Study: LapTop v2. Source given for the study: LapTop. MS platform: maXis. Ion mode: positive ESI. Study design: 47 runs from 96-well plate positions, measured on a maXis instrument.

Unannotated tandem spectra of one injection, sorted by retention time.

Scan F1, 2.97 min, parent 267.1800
141.069=100
116.061=76
115.054=69
128.062=64
173.061=54
144.056=43
159.081=41
156.057=33
103.052=32
157.062=32

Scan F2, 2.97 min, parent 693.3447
211.075=100
253.086=21
212.079=21
311.128=21
275.106=18
251.106=16
351.141=13
225.092=11
257.097=9
293.116=9

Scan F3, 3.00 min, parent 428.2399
184.073=100
124.998=34
104.105=27
161.060=17
145.060=16
411.214=14
175.113=14
121.067=13
233.121=13
205.917=13

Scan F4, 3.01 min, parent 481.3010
267.160=100
137.061=78
222.068=49
285.106=42
184.073=36
265.087=31
267.109=31
265.140=29
234.067=28
197.093=27

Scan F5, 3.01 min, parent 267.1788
115.055=100
249.111=85
157.066=83
187.074=77
144.054=74
161.057=61
159.081=60
141.071=55
116.061=45
145.066=44

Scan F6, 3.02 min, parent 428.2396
184.073=100
124.999=23
98.982=16
245.137=14
104.108=12
166.064=12
171.102=12
258.107=11
410.188=11
107.050=10

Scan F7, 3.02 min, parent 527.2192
525.286=100
267.155=66
317.084=60
283.152=42
281.136=35
181.048=34
233.077=27
265.141=27
167.073=20
151.035=19

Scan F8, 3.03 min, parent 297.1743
211.075=100
115.054=68
107.047=62
128.063=53
152.062=38
103.054=36
132.055=34
199.076=32
225.088=29
116.062=28

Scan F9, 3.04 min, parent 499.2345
267.160=100
137.058=55
253.143=43
497.174=40
185.043=33
496.254=30
281.124=29
225.109=28
153.067=27
497.253=27

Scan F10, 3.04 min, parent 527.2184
525.288=100
267.155=70
181.048=49
281.134=47
283.152=34
317.081=21
271.118=19
279.118=19
151.037=18
225.107=16

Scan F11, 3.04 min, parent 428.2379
184.073=100
267.161=27
221.067=26
104.108=22
125.094=22
207.101=18
147.044=18
219.103=18
128.055=17
187.108=16

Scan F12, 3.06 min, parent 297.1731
211.075=100
107.048=33
115.054=26
225.090=23
199.075=21
241.084=17
212.079=16
153.070=15
131.051=14
165.069=14

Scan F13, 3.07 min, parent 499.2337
267.153=100
265.138=62
211.073=31
137.059=27
323.145=26
221.053=24
271.107=23
337.174=21
185.042=19
336.129=19

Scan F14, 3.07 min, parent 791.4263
279.138=100
211.075=38
280.139=33
297.147=25
237.091=22
225.090=17
241.087=9
199.074=9
212.081=6
298.151=6

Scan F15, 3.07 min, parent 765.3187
603.205=100
249.113=75
213.109=69
765.318=69
167.072=64
211.075=62
225.086=54
499.191=51
195.102=43
288.142=42

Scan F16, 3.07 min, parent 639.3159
279.137=100
211.075=50
280.140=20
297.149=20
237.091=18
225.089=15
241.085=14
107.052=10
337.192=8
307.099=7

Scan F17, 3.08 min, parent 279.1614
211.076=100
115.055=94
165.069=66
107.048=63
128.062=60
129.068=45
152.062=29
189.067=28
212.078=28
169.067=28

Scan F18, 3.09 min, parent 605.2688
279.132=100
443.175=78
160.989=77
201.046=70
123.047=68
297.147=64
277.124=63
187.068=58
211.076=58
237.094=58

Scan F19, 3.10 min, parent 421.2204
249.113=100
290.160=95
247.098=36
174.079=31
167.068=28
187.106=27
204.083=27
183.061=24
188.054=23
159.078=23

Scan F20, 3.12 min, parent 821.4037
279.138=100
211.075=92
181.049=31
225.092=28
297.147=28
280.140=25
309.111=24
291.102=17
237.091=12
263.106=12

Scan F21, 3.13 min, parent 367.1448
351.215=100
365.189=69
154.079=53
98.976=46
83.943=43
209.113=42
205.059=41
133.100=40
207.011=40
170.072=39

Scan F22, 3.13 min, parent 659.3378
279.137=100
211.075=96
225.091=36
237.089=31
280.141=22
297.145=18
212.078=15
131.049=12
238.094=11
657.363=11

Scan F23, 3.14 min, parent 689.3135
211.076=100
225.091=34
309.112=27
263.106=20
291.102=20
212.079=12
273.091=10
245.096=8
226.094=7
249.091=6

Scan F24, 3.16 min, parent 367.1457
365.183=100
209.082=75
129.068=73
351.216=64
309.169=56
349.198=55
185.104=52
143.025=50
187.081=50
279.048=48

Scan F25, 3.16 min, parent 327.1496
211.074=100
165.070=57
225.092=40
178.078=39
245.096=36
155.084=33
153.067=32
183.079=31
197.096=29
182.070=29

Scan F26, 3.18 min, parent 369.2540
218.130=100
148.050=99
367.208=74
236.140=47
149.057=35
219.128=32
136.050=27
351.216=26
137.096=20
120.056=16

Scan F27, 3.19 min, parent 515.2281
181.050=100
513.167=39
325.097=21
253.105=17
151.041=17
184.088=16
267.146=16
249.142=15
137.055=14
266.081=14

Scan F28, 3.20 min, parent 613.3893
181.050=100
369.225=57
182.053=43
311.144=37
151.042=33
233.080=31
351.177=31
355.178=30
323.146=30
353.195=29

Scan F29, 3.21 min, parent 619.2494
307.147=100
457.148=97
181.049=72
353.191=72
323.147=67
228.082=66
379.174=66
335.160=66
291.110=65
381.190=64

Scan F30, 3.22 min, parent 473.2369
311.149=100
211.074=50
279.137=47
203.052=36
293.137=35
237.092=30
261.123=23
209.093=23
220.084=23
253.123=22

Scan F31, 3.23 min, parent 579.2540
167.070=100
181.049=59
267.155=48
173.059=33
577.213=22
339.178=21
387.143=21
335.146=20
233.081=19
417.156=18

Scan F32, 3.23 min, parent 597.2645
181.049=100
167.070=49
233.078=36
267.157=27
182.053=22
353.192=21
351.174=20
245.077=17
187.079=17
263.092=16

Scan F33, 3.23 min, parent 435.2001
181.049=100
233.083=33
206.057=32
433.205=27
117.070=25
267.156=24
435.200=23
167.070=22
182.048=21
375.220=21

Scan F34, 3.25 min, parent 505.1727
267.156=100
193.156=59
175.148=54
211.169=46
135.115=44
109.100=40
135.080=35
181.046=35
291.122=35
268.157=35

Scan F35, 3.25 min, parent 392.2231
260.151=100
160.062=27
167.068=25
261.153=22
177.092=20
137.060=17
172.061=16
161.059=10
178.093=10
173.067=10

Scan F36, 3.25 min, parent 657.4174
181.050=100
189.093=43
211.074=40
263.116=37
499.195=35
137.063=34
267.159=33
277.124=32
295.135=29
151.038=28

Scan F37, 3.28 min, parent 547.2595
307.150=100
267.157=94
219.102=69
181.050=63
151.041=59
121.103=54
181.032=50
305.128=50
249.149=48
268.167=47

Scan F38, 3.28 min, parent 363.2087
137.060=100
122.038=31
163.075=28
94.041=27
138.062=24
155.058=18
115.052=18
128.062=14
167.070=13
123.039=12

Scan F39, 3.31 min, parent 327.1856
137.059=100
103.055=48
122.035=31
163.077=26
131.048=23
115.055=18
151.074=17
153.075=15
119.049=15
105.069=14

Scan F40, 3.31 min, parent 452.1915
185.080=100
153.055=90
154.062=57
124.038=39
125.060=32
139.040=30
268.082=26
186.082=18
291.122=18
269.083=16

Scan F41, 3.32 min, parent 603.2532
181.048=100
441.147=75
351.182=73
305.137=66
309.170=47
440.144=43
267.155=43
307.151=43
191.106=41
340.181=40

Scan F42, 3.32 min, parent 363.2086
137.060=100
122.037=29
160.055=27
94.040=26
204.109=23
145.063=22
119.082=20
138.059=19
361.189=18
223.061=17

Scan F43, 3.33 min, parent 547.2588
285.129=100
267.152=50
286.134=29
307.147=27
219.067=20
189.092=17
169.082=17
305.137=17
181.052=15
265.142=15

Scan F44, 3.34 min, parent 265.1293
115.053=100
190.062=64
145.065=51
117.069=45
173.058=41
156.058=34
217.085=30
147.044=30
102.046=23
131.049=22

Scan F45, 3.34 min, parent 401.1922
315.087=100
167.071=86
217.086=79
271.095=56
156.056=44
205.086=34
330.110=33
277.087=32
248.086=29
185.117=29

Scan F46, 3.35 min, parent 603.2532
181.048=100
441.151=84
440.145=68
305.135=55
339.104=51
442.157=48
339.176=46
309.170=45
182.053=42
309.088=41

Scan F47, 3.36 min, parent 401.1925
156.056=100
208.050=95
167.070=79
217.086=53
315.087=46
202.065=43
269.081=43
236.077=41
265.086=41
261.092=40

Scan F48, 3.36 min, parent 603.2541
441.148=100
440.143=64
167.072=47
181.048=46
291.122=34
307.150=26
225.095=25
174.070=25
309.088=24
185.040=23

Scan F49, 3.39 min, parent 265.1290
115.054=100
145.064=86
190.062=52
217.086=45
156.054=44
173.056=41
102.046=35
128.061=30
116.060=28
103.054=23

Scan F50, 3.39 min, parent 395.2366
167.071=100
393.189=91
88.947=45
123.044=45
256.129=39
125.093=38
380.209=34
93.983=31
101.005=30
147.093=28

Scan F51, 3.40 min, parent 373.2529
109.101=100
193.158=68
151.111=56
135.117=54
175.150=52
137.096=50
133.101=34
107.085=32
211.169=32
123.079=25

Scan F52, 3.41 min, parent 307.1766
211.075=100
202.076=84
263.104=54
245.095=51
155.085=40
183.078=38
215.085=38
248.080=37
165.069=35
244.082=34

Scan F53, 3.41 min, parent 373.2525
109.101=100
193.159=73
175.149=53
135.117=46
151.109=42
149.132=41
123.081=38
211.171=31
95.086=30
107.083=29

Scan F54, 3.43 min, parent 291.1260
202.077=100
215.086=82
245.096=75
263.106=61
178.078=47
220.086=46
170.073=43
189.067=41
216.091=41
244.091=36

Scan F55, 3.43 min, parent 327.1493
211.076=100
165.070=41
202.077=33
183.080=32
245.097=31
181.064=28
153.070=24
155.086=21
263.108=21
178.077=20

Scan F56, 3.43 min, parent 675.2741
349.105=100
350.108=22
351.116=13
346.095=7
347.063=6
211.073=5
291.100=4
347.101=4
337.088=3
309.115=3

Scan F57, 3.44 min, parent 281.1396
181.065=100
128.062=53
152.062=35
153.068=33
165.072=31
182.068=27
211.076=24
105.071=21
107.050=21
199.076=20

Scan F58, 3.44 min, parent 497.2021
307.150=100
308.150=15
309.120=14
309.157=12
283.154=9
263.102=9
437.140=8
495.257=8
494.267=7
145.098=7

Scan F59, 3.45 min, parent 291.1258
202.077=100
263.107=95
245.096=86
215.084=49
178.078=47
191.086=38
219.084=35
246.100=35
220.086=34
181.065=30

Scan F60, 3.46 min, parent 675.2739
349.105=100
350.109=34
487.220=29
181.050=26
346.098=18
351.121=18
391.216=17
353.222=15
351.173=14
258.082=14

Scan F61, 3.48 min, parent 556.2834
124.040=100
268.080=65
106.030=33
250.071=28
283.147=25
217.120=19
269.083=18
235.131=16
284.150=16
123.039=14

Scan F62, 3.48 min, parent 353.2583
351.178=100
351.206=28
333.163=24
185.112=18
163.072=17
336.224=16
177.052=16
335.222=16
334.166=15
289.069=14

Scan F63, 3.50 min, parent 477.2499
237.090=100
297.147=96
223.074=89
279.137=84
199.074=82
211.075=63
219.082=48
251.105=36
225.088=33
238.095=31

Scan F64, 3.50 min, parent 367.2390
349.198=100
365.195=47
149.058=35
163.075=26
249.145=26
347.192=24
206.122=24
135.084=21
168.105=20
165.069=19

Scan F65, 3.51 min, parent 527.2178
181.050=100
185.080=19
153.054=17
140.048=12
154.060=12
182.053=12
125.059=9
155.069=6
199.060=5
110.034=4

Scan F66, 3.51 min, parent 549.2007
307.149=100
267.155=35
125.058=26
175.113=23
306.127=22
211.076=21
265.145=21
249.111=21
365.194=21
368.196=20

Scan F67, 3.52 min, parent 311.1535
211.075=100
165.070=38
183.080=31
153.070=29
155.084=26
168.058=26
129.071=19
207.076=18
154.078=18
202.077=17

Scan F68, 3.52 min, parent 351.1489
293.173=100
349.160=95
349.199=93
193.052=63
333.161=62
333.202=61
121.089=49
119.047=45
235.132=45
123.043=44

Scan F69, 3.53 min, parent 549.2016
365.193=100
367.209=82
181.050=59
365.143=56
211.076=51
307.155=49
351.123=39
305.128=37
252.108=35
155.083=31

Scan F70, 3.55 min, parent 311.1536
211.076=100
165.071=48
183.081=31
154.076=28
219.084=22
152.062=20
181.064=19
166.079=18
155.086=17
115.054=17

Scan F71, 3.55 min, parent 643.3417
211.075=100
253.086=25
311.128=23
212.079=18
225.091=13
251.107=12
275.107=8
293.117=7
209.095=6
226.093=6

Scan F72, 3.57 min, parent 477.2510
279.139=100
297.149=80
237.091=79
223.075=76
211.075=53
199.076=39
261.127=27
251.106=27
238.095=26
195.081=23

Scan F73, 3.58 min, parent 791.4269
279.138=100
297.148=97
237.090=30
223.076=28
280.141=28
211.076=26
298.152=25
251.104=25
261.126=17
238.096=11

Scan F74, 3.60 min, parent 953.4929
279.139=100
297.149=87
280.140=23
223.075=23
298.151=21
237.090=18
211.076=17
251.106=15
238.097=13
199.075=9

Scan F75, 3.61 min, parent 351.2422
333.202=100
251.127=60
349.201=45
109.063=33
159.113=30
349.158=30
187.118=28
185.061=26
177.061=25
188.156=24

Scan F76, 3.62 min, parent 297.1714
107.049=100
199.075=77
132.057=68
181.062=62
211.076=52
237.090=48
218.071=36
103.053=32
131.051=30
165.070=29

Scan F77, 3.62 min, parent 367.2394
365.194=100
251.124=85
349.196=53
293.138=46
291.159=45
309.162=35
222.120=24
185.114=22
335.179=20
251.155=18

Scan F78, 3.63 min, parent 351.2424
235.095=100
349.198=70
333.206=63
251.132=56
335.230=41
333.133=38
133.101=29
185.076=28
97.028=28
127.974=28

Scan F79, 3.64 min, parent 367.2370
365.194=100
349.198=63
251.125=62
335.182=45
293.135=39
121.039=29
205.132=27
261.090=23
291.149=22
350.200=22

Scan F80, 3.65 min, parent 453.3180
451.265=100
249.149=15
435.271=15
109.068=13
177.056=12
433.253=11
251.123=9
194.123=9
141.054=9
393.218=9

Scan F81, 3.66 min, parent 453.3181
451.266=100
251.125=23
177.052=16
289.096=14
295.140=14
433.254=11
435.262=11
434.254=10
265.141=10
289.135=10

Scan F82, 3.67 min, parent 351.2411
349.196=100
349.159=59
235.094=55
128.062=34
333.196=29
295.139=28
189.148=26
227.052=25
165.885=24
274.147=23

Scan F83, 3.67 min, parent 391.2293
109.027=100
389.189=60
105.070=57
127.038=53
373.192=52
248.139=46
156.062=44
181.075=44
115.059=42
117.068=42

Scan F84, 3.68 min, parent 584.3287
184.074=100
181.048=22
125.001=19
279.138=15
124.040=15
581.370=12
149.058=11
225.089=9
252.076=9
167.076=9

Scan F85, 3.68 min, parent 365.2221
349.194=100
363.179=73
363.211=47
309.164=44
123.078=41
186.117=41
292.174=38
350.196=38
89.865=35
247.053=35

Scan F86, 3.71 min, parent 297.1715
211.075=100
225.092=36
115.056=28
107.050=28
295.153=26
105.032=23
103.053=22
131.047=21
199.075=21
165.071=21

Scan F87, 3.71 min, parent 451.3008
435.272=100
433.260=82
434.258=82
449.217=82
449.250=79
207.101=70
436.279=66
393.224=58
433.215=58
335.176=56

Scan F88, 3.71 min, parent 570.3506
184.073=100
124.997=39
181.050=19
534.316=17
453.239=14
568.325=14
567.307=12
355.143=12
225.093=12
317.121=11

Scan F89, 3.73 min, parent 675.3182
151.039=100
181.048=43
169.049=19
137.059=14
351.209=14
314.111=12
295.084=10
152.044=10
177.090=9
135.083=9

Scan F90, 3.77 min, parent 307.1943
107.048=100
131.050=66
132.051=36
305.138=36
147.075=31
153.073=23
173.101=23
155.034=23
187.108=23
158.075=21

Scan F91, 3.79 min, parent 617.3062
615.237=100
211.074=82
335.093=38
107.048=26
105.071=22
293.116=22
183.079=19
347.144=19
349.197=18
137.061=18

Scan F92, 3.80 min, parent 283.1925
107.050=100
211.075=60
181.063=25
197.059=22
108.052=19
165.070=18
105.069=18
210.066=16
152.060=15
194.069=13

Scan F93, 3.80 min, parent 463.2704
107.049=100
173.057=56
211.073=47
157.066=33
131.047=30
133.063=27
147.079=27
225.089=27
185.093=24
145.068=24

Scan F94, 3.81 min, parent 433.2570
107.049=100
131.048=35
203.070=28
144.054=27
145.063=24
431.211=24
189.128=22
171.080=22
121.065=22
213.091=20

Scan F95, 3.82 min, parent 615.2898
203.067=100
349.196=99
179.071=94
351.216=86
173.060=78
313.063=78
612.344=78
497.265=77
298.084=71
167.073=66

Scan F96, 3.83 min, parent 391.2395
373.195=100
389.248=65
107.086=50
373.233=50
251.128=45
335.185=40
375.175=38
218.114=35
389.188=33
209.162=33

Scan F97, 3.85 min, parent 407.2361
251.125=100
293.136=34
407.238=33
389.195=28
252.130=21
405.225=18
187.038=17
405.188=17
233.114=17
161.095=15

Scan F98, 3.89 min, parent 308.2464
122.060=100
290.214=100
136.075=72
192.141=48
179.127=45
123.069=44
206.158=43
137.088=39
135.065=31
262.216=31

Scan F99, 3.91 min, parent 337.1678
335.184=100
149.092=27
107.086=24
145.098=24
129.065=23
189.091=22
123.011=18
159.117=16
169.108=16
192.092=16

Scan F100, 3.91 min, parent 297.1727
107.049=100
133.065=80
105.070=63
103.053=35
115.052=26
237.090=24
202.075=23
231.078=21
193.060=21
219.079=20
